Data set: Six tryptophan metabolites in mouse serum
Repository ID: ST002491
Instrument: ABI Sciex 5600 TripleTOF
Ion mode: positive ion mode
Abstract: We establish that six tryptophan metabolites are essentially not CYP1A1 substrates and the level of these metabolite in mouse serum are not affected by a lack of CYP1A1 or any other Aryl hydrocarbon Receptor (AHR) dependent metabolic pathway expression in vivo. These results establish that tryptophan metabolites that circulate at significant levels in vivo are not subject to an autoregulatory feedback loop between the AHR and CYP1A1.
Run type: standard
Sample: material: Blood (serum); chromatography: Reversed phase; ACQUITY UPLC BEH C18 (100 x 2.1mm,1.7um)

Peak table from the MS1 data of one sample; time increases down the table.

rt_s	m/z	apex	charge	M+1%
784	215.125	5.9e2	-	-
786	529.310	1.1e3	-	-
786	523.365	9.5e2	-	-
786	329.194	8.4e2	-	-
789	820.524	1.3e3	-	-
789	566.325	1.1e3	-	-
789	773.541	9.3e2	-	-
789	524.278	7.4e2	-	-
791	794.060	1.5e3	-	-
791	406.748	1.4e3	-	-
791	860.500	1.3e3	-	-
791	904.478	1.2e3	-	-
791	763.581	1.1e3	-	-
791	888.548	1.1e3	-	-
791	884.503	9.6e2	-	-
791	304.176	8.8e2	-	-
791	319.164	8.5e2	-	-
791	179.143	8.4e2	-	-
794	802.549	1.3e3	-	-
794	338.171	1.3e3	-	-
794	856.581	1.3e3	-	-
794	391.775	1.2e3	-	-
794	754.543	1.1e3	-	-
794	393.232	1.1e3	-	-
794	251.164	7.2e2	-	-
794	935.526	6.8e2	-	-
796	822.598	1.1e3	-	-
796	899.494	9.9e2	-	-
796	373.220	9.7e2	-	-
798	787.030	1.5e3	2	96
798	768.594	1.1e3	-	-
798	226.181	9.8e2	-	-
801	824.562	1.3e3	-	-
801	339.164	1.2e3	-	-
801	821.543	7.3e2	-	-
801	379.244	6.8e2	-	-
803	725.535	1.4e3	-	-
803	842.518	1.3e3	-	-
803	898.575	1.2e3	-	-
803	952.549	9.6e2	-	-
